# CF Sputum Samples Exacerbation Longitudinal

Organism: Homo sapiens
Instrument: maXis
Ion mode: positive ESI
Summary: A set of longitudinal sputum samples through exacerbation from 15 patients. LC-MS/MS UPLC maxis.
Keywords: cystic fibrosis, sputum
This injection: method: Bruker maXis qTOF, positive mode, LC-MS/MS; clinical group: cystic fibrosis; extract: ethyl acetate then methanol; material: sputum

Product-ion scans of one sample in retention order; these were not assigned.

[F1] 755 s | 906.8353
150.1301 / 13
226.9513 / 77
294.9456 / 21
362.9335 / 53
404.9234 / 13
430.9192 / 100
498.9083 / 27
566.8959 / 36
634.8800 / 19
702.8831 / 15

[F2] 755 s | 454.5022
198.2253 / 22
226.2548 / 34
254.2895 / 39
258.2837 / 24
277.1980 / 23
282.3175 / 34
319.1960 / 18
386.1792 / 18
436.4886 / 18
454.5031 / 100

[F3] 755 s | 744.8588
150.1325 / 34
158.9678 / 28
226.9550 / 100
336.9314 / 46
401.9403 / 39
402.9598 / 33
404.9241 / 37
406.9539 / 49
472.9043 / 64
537.9166 / 48

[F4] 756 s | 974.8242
226.9554 / 65
264.2745 / 47
362.9284 / 64
430.9189 / 94
498.9137 / 41
566.8965 / 93
630.6293 / 100
631.6284 / 58
634.8917 / 60
954.7249 / 39

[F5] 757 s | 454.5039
198.2268 / 19
227.2536 / 16
254.2870 / 19
258.2917 / 23
286.3193 / 22
310.3547 / 30
413.2553 / 16
436.4902 / 23
438.4953 / 21
454.5030 / 100

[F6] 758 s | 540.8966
107.9654 / 19
129.9887 / 26
135.0047 / 90
158.9662 / 26
200.9549 / 100
204.0621 / 19
226.9499 / 32
314.3292 / 22
441.7562 / 19
538.6011 / 42

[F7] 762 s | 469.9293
97.1011 / 22
129.9873 / 100
132.0000 / 17
132.9883 / 22
193.0809 / 22
197.9843 / 23
198.9853 / 18
200.9551 / 42
295.0958 / 22
302.1529 / 17

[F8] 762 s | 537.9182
129.9877 / 44
135.0054 / 22
158.9645 / 51
197.9806 / 38
200.9546 / 100
226.9490 / 39
283.3232 / 20
298.9442 / 21
348.1970 / 20
423.9321 / 20

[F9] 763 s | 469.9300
129.9877 / 100
130.0205 / 27
135.1234 / 22
180.1017 / 28
200.9561 / 39
229.0091 / 23
234.9105 / 26
261.1578 / 25
294.1871 / 26
467.3006 / 24

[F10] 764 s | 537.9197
124.0474 / 20
129.9876 / 65
197.9762 / 37
200.9541 / 100
201.9639 / 19
236.1078 / 19
299.3090 / 23
300.9225 / 19
436.5139 / 20
535.2486 / 22

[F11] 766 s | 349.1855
148.1129 / 17
149.1198 / 21
150.0886 / 19
216.0457 / 16
230.0584 / 13
242.0560 / 18
291.1671 / 19
306.1756 / 7
347.2803 / 17
349.1863 / 100

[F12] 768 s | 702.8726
158.9643 / 9
184.0777 / 3
226.9536 / 100
227.9570 / 3
228.9730 / 3
294.9402 / 11
358.9180 / 3
362.9344 / 27
430.9141 / 10
431.9238 / 5

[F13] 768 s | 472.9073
129.9883 / 46
132.9921 / 20
135.0051 / 24
150.1301 / 29
197.9787 / 20
200.9532 / 100
221.1271 / 24
226.9597 / 33
361.1725 / 22
471.3418 / 22

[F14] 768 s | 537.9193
129.9879 / 21
132.9927 / 12
158.9667 / 30
199.0049 / 14
200.9546 / 100
226.9542 / 19
265.9659 / 28
267.0311 / 13
282.3142 / 19
299.3056 / 13

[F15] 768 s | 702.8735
158.9660 / 14
184.0709 / 4
226.9544 / 100
227.9585 / 11
294.9426 / 13
339.2817 / 4
362.9294 / 27
366.9141 / 4
430.9204 / 10
631.8615 / 4

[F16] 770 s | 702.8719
158.9655 / 13
184.0835 / 10
226.9546 / 100
294.9404 / 22
339.2928 / 7
362.9302 / 35
363.9312 / 6
364.2691 / 5
430.9154 / 18
700.5205 / 5

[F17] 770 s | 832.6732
158.9657 / 43
173.0726 / 22
226.9527 / 54
286.9578 / 29
294.9497 / 19
362.9243 / 23
421.8939 / 23
430.9240 / 40
830.3121 / 26
832.6773 / 100

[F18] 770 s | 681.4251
223.0966 / 15
226.9523 / 31
265.9622 / 27
270.9789 / 60
294.9573 / 18
408.8901 / 19
410.1144 / 18
410.8442 / 16
617.5225 / 28
681.4288 / 100

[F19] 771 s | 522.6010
90.9781 / 7
135.0008 / 6
200.9580 / 9
264.2707 / 7
271.3182 / 7
272.9434 / 7
317.1938 / 7
465.5556 / 7
489.3320 / 7
522.6039 / 100

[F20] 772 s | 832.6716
158.9660 / 24
200.9572 / 22
226.9559 / 27
286.9578 / 15
352.8969 / 17
540.9177 / 25
587.8181 / 17
608.8820 / 16
687.8436 / 16
832.6699 / 100

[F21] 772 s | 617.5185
129.9887 / 20
158.9658 / 34
216.9255 / 18
230.9256 / 15
231.9277 / 17
279.0799 / 17
362.9485 / 38
378.2769 / 18
494.4920 / 17
617.5196 / 100

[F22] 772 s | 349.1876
225.0240 / 15
347.1839 / 12
349.1854 / 100

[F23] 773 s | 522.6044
107.9696 / 6
135.0076 / 5
158.9677 / 10
162.9460 / 5
182.9682 / 6
263.1427 / 5
270.3134 / 6
353.1051 / 5
387.1732 / 5
522.6019 / 100

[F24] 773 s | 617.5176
139.0731 / 12
158.9631 / 30
216.9241 / 12
226.9510 / 19
227.9532 / 14
274.9098 / 14
298.9166 / 18
313.2857 / 13
326.8972 / 16
617.5172 / 100

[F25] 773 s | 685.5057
226.9534 / 50
298.9097 / 28
312.3142 / 32
465.2164 / 27
502.9453 / 25
617.5129 / 100
618.5158 / 84
619.5317 / 35
682.4044 / 25
683.4178 / 49

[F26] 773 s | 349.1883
213.0054 / 22
278.1531 / 29
293.1742 / 44
349.1859 / 100

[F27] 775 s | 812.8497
135.1072 / 20
150.1272 / 100
151.1327 / 48
226.9548 / 25
406.9527 / 21
472.9004 / 43
537.9122 / 26
540.9001 / 32
566.8947 / 21
612.6083 / 20

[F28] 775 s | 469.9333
129.9875 / 100
158.9680 / 20
195.1411 / 32
198.9572 / 20
200.9563 / 35
209.0734 / 24
237.1119 / 27
259.1131 / 29
345.2398 / 23
347.1728 / 24

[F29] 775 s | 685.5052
150.1277 / 31
158.9658 / 42
226.9535 / 98
317.1158 / 38
362.9361 / 52
366.9079 / 36
451.8819 / 31
617.5185 / 100
618.5145 / 36
618.5686 / 32

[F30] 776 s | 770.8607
158.9641 / 11
164.0106 / 8
183.0911 / 12
184.0799 / 8
226.9545 / 100
294.9410 / 20
362.9326 / 44
363.9405 / 10
430.9189 / 43
498.9049 / 12

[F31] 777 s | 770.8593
158.9653 / 19
164.0122 / 10
183.0923 / 16
184.0702 / 18
226.9537 / 100
227.9602 / 7
294.9410 / 15
362.9326 / 59
430.9165 / 61
498.9091 / 8

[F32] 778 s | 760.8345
135.0077 / 20
158.9654 / 26
184.0817 / 20
226.9530 / 100
352.9113 / 34
378.9003 / 20
420.8849 / 92
430.9143 / 35
488.8865 / 25
490.8929 / 35

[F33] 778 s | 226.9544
106.0693 / 66
111.0288 / 52
141.0776 / 66
142.1623 / 45
166.0653 / 48
182.0890 / 66
183.0921 / 45
184.0763 / 59
184.1021 / 100
212.1117 / 47

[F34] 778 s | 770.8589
183.0933 / 8
226.9536 / 100
227.9568 / 6
294.9435 / 13
362.9317 / 34
363.9353 / 9
430.9166 / 33
498.9046 / 9
725.4965 / 6
768.5593 / 8

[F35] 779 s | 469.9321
123.0409 / 23
129.9887 / 100
158.9668 / 29
197.9776 / 62
200.9540 / 42
221.9625 / 21
236.2271 / 21
243.0913 / 25
265.9557 / 23
349.1186 / 17

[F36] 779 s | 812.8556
135.0494 / 16
150.1287 / 100
226.9553 / 57
336.9327 / 19
404.9257 / 17
430.9263 / 21
472.9073 / 66
498.9023 / 16
540.9021 / 32
608.8857 / 27

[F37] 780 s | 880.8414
226.9517 / 82
430.9309 / 40
469.9283 / 41
540.9042 / 100
593.5256 / 51
608.8888 / 95
609.8956 / 77
673.9315 / 39
743.8874 / 40
744.8806 / 40

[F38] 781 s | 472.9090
123.0431 / 33
132.9827 / 28
135.0023 / 100
140.9571 / 30
162.9460 / 26
197.9831 / 29
200.9558 / 87
202.9974 / 40
226.9529 / 26
471.3923 / 34

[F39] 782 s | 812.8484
150.1291 / 100
158.9647 / 24
226.9543 / 39
362.9310 / 21
404.9198 / 20
472.9039 / 34
473.9105 / 16
538.9265 / 17
540.9000 / 43
542.9305 / 22

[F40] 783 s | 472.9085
116.0480 / 26
132.9896 / 25
135.0021 / 55
158.9633 / 50
200.9515 / 100
225.0807 / 43
270.9742 / 31
470.7617 / 31
471.2455 / 27
471.3289 / 39

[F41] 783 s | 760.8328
158.9643 / 28
200.9506 / 29
216.9229 / 21
226.9502 / 100
270.9807 / 35
336.9272 / 25
363.9330 / 32
420.8957 / 25
421.9225 / 23
559.1530 / 22

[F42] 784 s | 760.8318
158.9677 / 46
184.0764 / 29
226.9537 / 100
265.9680 / 25
294.9488 / 46
336.9308 / 27
352.9016 / 70
354.9069 / 30
420.8901 / 38
422.8937 / 25

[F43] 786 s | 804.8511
164.0173 / 19
194.9993 / 19
226.9539 / 100
265.9668 / 20
294.9417 / 25
362.9307 / 24
430.9155 / 52
472.9070 / 37
475.9446 / 20
702.8596 / 30

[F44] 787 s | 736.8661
158.9651 / 23
200.9527 / 11
226.9535 / 100
227.9610 / 23
294.9435 / 14
362.9279 / 44
430.9171 / 60
566.8962 / 14
634.8931 / 20
702.8727 / 16

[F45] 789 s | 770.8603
158.9642 / 10
184.0752 / 10
226.9540 / 100
294.9414 / 17
362.9305 / 49
430.9187 / 29
431.9200 / 5
498.9104 / 5
708.5154 / 6
768.5920 / 4

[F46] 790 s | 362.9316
90.9768 / 33
158.9655 / 100
160.9806 / 11
195.1022 / 9
226.9562 / 22
227.0377 / 8
227.9622 / 9
230.0595 / 15
240.0535 / 14
241.0600 / 8

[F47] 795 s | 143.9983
84.9646 / 33
97.9935 / 31
121.9710 / 64
124.0142 / 39
128.0221 / 39
131.9622 / 100

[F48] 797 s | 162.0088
102.9544 / 50
119.0755 / 52
123.9499 / 53
131.0596 / 52
134.0974 / 86
134.9430 / 59
135.1060 / 100
146.0847 / 90
149.1174 / 53
158.9719 / 79

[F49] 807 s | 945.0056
769.3530 / 76
775.7198 / 61
782.6584 / 63
789.6671 / 82
802.3964 / 65
816.2448 / 63
821.1249 / 85
822.6369 / 81
861.6705 / 61
945.0150 / 100

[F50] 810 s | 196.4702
134.9443 / 37
138.9528 / 90
152.9512 / 34
156.9628 / 100
161.9574 / 36
162.9562 / 38
168.9657 / 36
170.9631 / 36
174.9776 / 89
192.9537 / 37

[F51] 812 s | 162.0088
97.9935 / 55
102.0155 / 58
116.9305 / 49
118.9257 / 49
120.9614 / 47
133.9899 / 53
134.0983 / 100
138.9652 / 47
142.9898 / 74
156.9857 / 48

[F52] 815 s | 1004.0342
217.1411 / 18
487.2431 / 15
753.3785 / 21
832.6277 / 15
853.7263 / 18
944.0015 / 100
945.0089 / 29
945.8581 / 20
945.9683 / 17
946.0234 / 18

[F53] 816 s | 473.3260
200.0657 / 100
294.9078 / 72
302.9491 / 59
335.9221 / 71
339.3706 / 72
340.9012 / 68
342.8109 / 62
389.4479 / 97
391.3393 / 62
432.8583 / 82

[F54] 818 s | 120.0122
106.0634 / 100
116.9309 / 44

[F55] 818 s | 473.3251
200.0687 / 54
319.8257 / 35
359.8121 / 35
370.8624 / 34
389.8683 / 34
403.3274 / 36
404.1712 / 39
407.3543 / 42
417.8404 / 40
473.3277 / 100

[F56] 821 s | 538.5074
424.4799 / 18
442.4937 / 30
451.4974 / 20
460.4980 / 23
480.4851 / 41
489.4875 / 17
489.5214 / 18
498.5002 / 100
507.5039 / 52
507.9942 / 23

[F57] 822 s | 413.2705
274.8977 / 44
291.8977 / 31
292.9096 / 32
297.9196 / 30
316.8546 / 84
328.9258 / 29
352.8788 / 41
354.8852 / 30
370.8846 / 100
372.8826 / 46

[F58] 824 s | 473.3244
202.0641 / 39
268.1282 / 61
364.2957 / 54
366.3651 / 38
390.3439 / 48
399.8537 / 44
408.8660 / 39
411.8857 / 36
426.8341 / 37
473.3293 / 100

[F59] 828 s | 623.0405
136.0063 / 34
434.3336 / 32
471.1504 / 38
475.9967 / 33
481.3219 / 36
494.8196 / 32
507.4991 / 31
540.0158 / 100
574.2852 / 36
623.0391 / 71

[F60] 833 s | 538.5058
398.1919 / 34
398.8395 / 33
424.4803 / 43
442.4910 / 71
443.8837 / 37
451.5004 / 48
498.4964 / 100
505.4970 / 30
507.5024 / 78
516.5122 / 52

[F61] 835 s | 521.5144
395.8523 / 61
395.9909 / 67
432.8376 / 63
433.4886 / 63
439.8675 / 61
443.0009 / 100
462.5332 / 64
472.3002 / 63
480.5363 / 64
498.9959 / 76
